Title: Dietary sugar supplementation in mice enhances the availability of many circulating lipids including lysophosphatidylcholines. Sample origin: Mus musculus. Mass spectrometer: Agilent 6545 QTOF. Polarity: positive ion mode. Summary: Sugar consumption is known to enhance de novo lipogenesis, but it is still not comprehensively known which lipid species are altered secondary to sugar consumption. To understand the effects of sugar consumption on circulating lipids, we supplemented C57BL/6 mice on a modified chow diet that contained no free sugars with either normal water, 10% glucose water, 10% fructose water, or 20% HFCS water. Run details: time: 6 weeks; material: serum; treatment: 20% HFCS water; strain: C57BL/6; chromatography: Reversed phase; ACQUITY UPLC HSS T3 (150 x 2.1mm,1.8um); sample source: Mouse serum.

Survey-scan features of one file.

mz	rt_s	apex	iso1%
498.3	309	3.7e2	-
283.3	310	1.1e3	-
313.3	310	5.2e2	-
480.3	311	4.7e2	-
412.9	311	4.4e2	-
644.5	312	7.4e2	37
482.3	312	6.2e2	-
716.4	312	4.6e2	-
776.5	312	1.3e3	-
594.4	312	9.8e2	49
263.2	312	3.3e2	-
540.4	312	3.1e2	-
321.2	314	2.0e3	27
777.5	314	6.5e2	-
253.3	314	4.5e2	-
151.1	314	4.4e2	-
328.4	314	3.4e2	-
703.5	315	4.2e2	-
484.4	316	3.1e2	-
658.5	317	1.5e3	46
572.4	317	7.5e2	42
526.4	317	5.0e2	-
918.2	317	3.6e2	-
600.5	318	8.8e2	43
184.1	319	1.9e3	-
732.4	319	8.4e2	69
720.3	319	1.3e3	41
504.3	319	5.1e2	-
820.5	320	3.2e2	-
328.3	320	3.2e2	-
557.4	322	4.1e2	-
936.6	322	3.2e2	-
293.3	322	1.4e3	29
748.8	322	1.0e3	-
742.3	322	3.6e2	-
688.4	323	6.3e2	-
572.4	323	3.3e2	-
540.4	324	5.5e2	-
412.9	324	4.2e2	-
902.8	325	3.2e2	-
565.4	325	3.5e2	-
556.4	326	1.2e3	-
610.8	326	3.4e2	-
513.4	327	3.8e2	-
501.4	327	3.3e2	-
283.3	328	1.1e3	-
279.3	329	4.3e2	-
512.4	330	1.2e3	-
644.4	330	4.2e2	-
528.4	332	3.3e2	-
328.4	332	9.4e2	-
513.4	332	4.0e2	-
283.3	333	1.1e3	-
814.8	334	3.7e2	-
263.2	334	3.5e2	-
1166.7	334	3.5e2	-
299.3	335	6.5e2	-
600.5	336	4.2e2	-
468.4	338	1.1e3	33
804.5	338	4.9e2	-
465.4	338	4.6e2	-
556.4	340	6.0e2	-
462.8	340	3.2e2	-
510.4	341	6.2e2	-
760.5	342	5.4e2	-
528.4	342	3.0e2	-
424.4	343	7.9e2	-
483.4	343	6.7e2	-
314.2	343	5.9e2	-
588.8	344	3.3e2	-
299.3	346	4.7e2	-
892.5	346	3.8e2	-
549.4	347	6.1e2	-
286.3	347	5.0e2	-
263.2	347	4.4e2	-
281.2	348	1.3e3	-
293.3	348	1.1e3	-
1320.7	348	3.9e2	-
936.6	348	3.6e2	-
588.8	348	3.4e2	-
438.4	349	2.0e3	33
548.4	349	2.0e3	-
283.3	349	1.2e3	-
512.4	349	6.6e2	-
748.8	349	8.6e2	-
314.3	349	3.3e2	-
902.8	349	3.0e2	-
792.8	350	7.2e2	-
521.3	350	3.1e2	-
421.4	351	5.4e2	-
814.8	351	3.7e2	-
377.3	352	8.0e2	-
380.3	352	4.0e2	-
462.8	352	3.3e2	-
1342.7	352	3.1e2	-
214.9	352	3.9e2	-
390.9	352	3.5e2	-
283.3	353	1.4e3	-
357.4	353	1.0e3	-
443.3	353	4.3e2	-
990.7	353	4.0e2	-
1166.7	354	3.5e2	-
820.5	354	3.2e2	-
864.5	354	3.2e2	-
468.4	355	1.0e3	-
748.8	355	1.0e3	-
338.4	356	6.8e2	-
511.4	356	4.5e2	-
484.4	356	3.1e2	-
464.4	357	5.1e2	-
510.4	357	1.7e3	-
616.5	357	3.5e2	-
438.4	358	1.9e3	-
424.4	360	9.9e2	33
328.4	361	1.4e3	34
321.2	361	7.4e2	-
434.8	361	3.3e2	-
746.6	361	3.1e2	-
310.3	362	1.5e3	30
281.3	362	4.0e2	-
395.4	362	3.4e2	-
257.3	362	3.2e2	-
952.6	364	3.1e2	-
333.3	364	6.5e2	-
990.7	365	4.2e2	-
565.4	365	3.3e2	-
666.4	365	4.7e2	-
394.4	366	1.2e3	-
748.8	366	1.1e3	-
412.9	366	4.1e2	-
528.4	366	3.8e2	-
515.4	366	3.2e2	-
702.5	367	6.4e2	-
390.9	367	3.5e2	-
440.4	367	3.1e2	-
350.3	367	4.1e2	-
214.9	367	3.2e2	-
363.3	368	5.0e2	-
864.5	368	3.2e2	-
380.3	369	8.1e2	-
450.4	369	3.4e2	-
588.8	369	3.7e2	-
336.3	370	1.1e3	-
376.3	370	4.6e2	-
528.4	370	3.7e2	-
610.8	370	3.7e2	-
496.3	370	3.6e2	-
441.4	371	5.6e2	-
434.8	372	3.1e2	-
337.3	372	3.7e2	-
716.4	373	4.2e2	-
283.3	374	1.4e3	-
298.3	374	3.5e2	-
548.4	374	3.4e2	-
658.5	374	9.8e2	-
508.4	375	7.5e2	-
660.5	375	3.1e2	-
515.4	375	3.1e2	-
748.8	376	7.9e2	-
319.3	376	7.5e2	-
358.4	377	5.3e2	-
588.8	377	4.1e2	-
489.2	379	1.5e3	-
511.2	379	5.5e2	-
1166.7	379	4.0e2	-
433.2	379	1.7e3	28
506.2	379	8.9e2	-
748.8	380	9.7e2	-
430.4	381	7.5e2	-
412.9	381	3.4e2	-
321.2	381	9.1e2	-
462.8	381	3.4e2	-
952.6	381	3.3e2	-
275.3	382	5.3e2	-
615.5	382	5.2e2	-
616.5	382	3.4e2	-
672.4	383	3.1e2	-
214.9	383	3.1e2	-
614.5	383	1.1e3	-
892.5	383	3.6e2	-
636.4	384	4.4e2	-
908.6	384	3.5e2	-
307.3	384	3.4e2	-
610.8	385	3.2e2	-
374.3	386	3.2e2	-
572.4	386	3.6e2	-
439.4	387	8.4e2	38
528.9	387	4.3e2	-
352.3	387	1.1e3	32
453.4	388	4.0e2	-
237.1	390	5.9e2	-
570.5	390	1.4e3	35
486.3	390	6.4e2	-
1342.7	391	3.1e2	-
526.4	391	1.4e3	-
500.4	391	4.9e2	-
528.9	391	3.3e2	-
1166.7	391	3.2e2	-
382.4	392	3.5e2	-
1320.7	392	3.1e2	-
283.3	392	1.2e3	-
484.4	393	3.6e2	-
864.5	393	3.2e2	-
214.9	394	3.7e2	-
1298.7	397	3.0e2	-
528.4	397	3.0e2	-
588.8	398	3.4e2	-
952.6	398	3.1e2	-
1166.7	399	3.2e2	-
672.4	399	3.1e2	-
610.8	399	3.3e2	-
820.5	400	3.1e2	-
184.1	400	1.0e3	-
483.4	400	4.8e2	-
293.3	401	7.0e2	-
892.5	401	3.9e2	-
482.4	405	1.4e3	-
321.2	405	9.2e2	-
281.3	405	3.1e2	-
1100.8	406	3.7e2	-
528.9	406	3.6e2	-
369.1	407	3.3e2	-
484.4	407	3.2e2	-
498.3	408	1.2e3	35
411.2	409	1.8e3	29
512.3	409	7.8e2	-
528.4	409	3.0e2	-
748.8	410	9.3e2	-
572.4	410	3.7e2	-
770.8	411	1.1e3	-
1298.7	412	3.6e2	-
952.6	413	3.3e2	-
792.8	414	7.2e2	-
315.2	414	4.7e2	-
610.8	414	3.7e2	-
908.6	414	3.2e2	-
848.5	414	4.6e2	-
239.1	414	4.3e2	-
434.8	415	3.4e2	-
438.4	415	1.6e3	28
864.5	415	3.6e2	-
1320.7	415	3.6e2	-
1342.7	415	3.0e2	-
195.1	416	4.9e2	-
484.4	416	3.3e2	-
820.5	416	3.2e2	-
281.3	416	4.0e2	-
651.4	417	7.5e2	-
284.3	417	3.0e2	-
307.3	417	3.7e2	-
1166.7	418	4.2e2	-
264.9	418	3.0e2	-
650.4	418	1.8e3	-
498.3	420	6.8e2	-
412.9	420	4.4e2	-
341.3	420	4.1e2	-
257.3	420	3.8e2	-
1012.7	420	3.0e2	-
482.3	421	1.1e3	-
748.8	421	9.1e2	-
411.2	421	9.6e2	-
512.3	421	3.9e2	-
616.5	422	3.8e2	-
377.3	422	3.4e2	-
483.3	422	3.6e2	-
1298.7	422	3.4e2	-
550.4	422	3.3e2	-
394.4	424	7.4e2	-
716.4	424	4.4e2	-
572.4	424	3.7e2	-
588.8	425	3.2e2	-
528.4	427	4.4e2	-
672.4	427	4.0e2	-
892.5	427	4.3e2	-
547.4	430	5.5e2	-
722.3	430	8.8e2	41
744.3	431	3.6e2	-
372.4	431	7.0e2	-
616.5	432	3.2e2	-
184.1	433	5.6e2	-
214.9	434	3.5e2	-
390.9	434	3.9e2	-
588.8	434	3.1e2	-
672.5	435	5.5e2	-
1166.7	435	4.5e2	-
462.8	435	5.5e2	-
264.9	435	3.8e2	-
425.3	436	4.8e2	-
420.3	436	9.5e2	31
748.8	436	7.2e2	-
608.4	436	6.9e2	-
572.4	436	3.3e2	-
411.2	436	3.1e2	-
490.4	437	3.7e2	-
952.6	437	3.5e2	-
171.1	437	8.0e2	-
936.6	437	3.1e2	-
1320.7	438	3.0e2	-
748.8	439	8.5e2	-
484.4	440	3.9e2	-
864.5	440	3.9e2	-
610.8	441	4.5e2	-
628.5	442	6.0e2	-
697.3	442	6.4e2	-
813.3	443	3.5e2	-
1290.6	443	4.2e2	72
752.4	444	2.0e3	41
918.6	444	1.4e3	49
710.4	444	1.3e3	47
835.3	444	5.4e2	-
581.2	444	3.7e2	-
696.4	444	4.9e2	-
1360.7	444	4.5e2	83
888.5	444	3.3e2	-
892.5	445	4.0e2	-
847.5	445	3.9e2	-
874.5	445	3.7e2	-
875.5	445	3.5e2	-
661.3	445	7.3e2	-
430.4	447	9.1e2	41
551.4	448	5.6e2	-
680.3	449	6.1e2	-
634.5	449	3.1e2	-
234.2	450	1.0e3	-
504.3	450	1.0e3	-
171.1	450	3.7e2	-
878.2	450	3.0e2	-
702.3	450	3.7e2	-
420.3	450	5.1e2	-
341.3	451	6.0e2	-
505.3	451	4.3e2	-
425.3	451	3.4e2	-
584.5	451	7.6e2	37
628.5	451	6.7e2	-
622.4	452	1.3e3	50
354.3	452	4.2e2	-
820.5	452	3.2e2	-
510.4	453	5.5e2	-
283.3	454	1.8e3	-
257.3	456	4.0e2	-
434.8	456	3.0e2	-
430.4	457	1.4e3	30
864.5	458	3.4e2	-
540.4	459	7.1e2	-
528.4	459	4.6e2	-
660.8	461	3.2e2	-
748.8	463	8.8e2	-
588.8	464	3.5e2	-
269.2	465	3.1e2	-
756.4	467	7.0e2	-
610.8	467	4.2e2	-
770.5	467	4.0e2	-
540.4	468	9.4e2	-
892.5	468	3.0e2	-
1166.7	469	3.9e2	-
473.4	469	3.3e2	-
1320.7	470	3.3e2	-
541.5	470	3.1e2	-
496.4	470	9.2e2	-
434.8	471	3.9e2	-
1012.7	472	3.2e2	-
497.4	472	3.1e2	-
528.4	473	3.3e2	-
660.8	473	3.3e2	-
952.6	473	3.2e2	-
285.2	474	8.7e2	-
214.9	474	3.6e2	-
284.3	475	3.3e2	-
588.8	476	4.0e2	-
430.4	477	3.8e2	-
864.5	477	3.3e2	-
616.5	478	3.1e2	-
524.4	480	3.8e2	-
610.8	480	3.7e2	-
283.3	481	1.7e3	-
672.4	481	3.3e2	-
1342.7	481	3.1e2	-
563.6	483	6.3e2	-
376.3	483	5.8e2	-
355.3	483	3.9e2	-
455.5	483	4.1e2	-
214.9	483	3.5e2	-
442.4	483	3.0e2	-
336.3	484	5.2e2	-
354.3	484	8.8e2	-
540.4	485	4.8e2	-
456.8	485	3.2e2	-
434.8	486	3.7e2	-
632.8	486	3.1e2	-
452.4	487	8.8e2	-
892.5	487	3.9e2	-
864.5	489	3.4e2	-
257.3	489	3.9e2	-
390.9	489	3.7e2	-
660.5	490	4.1e2	-
748.8	491	8.5e2	-
298.3	491	6.2e2	-
716.4	491	4.0e2	-
626.4	492	3.9e2	-
441.4	493	4.9e2	-
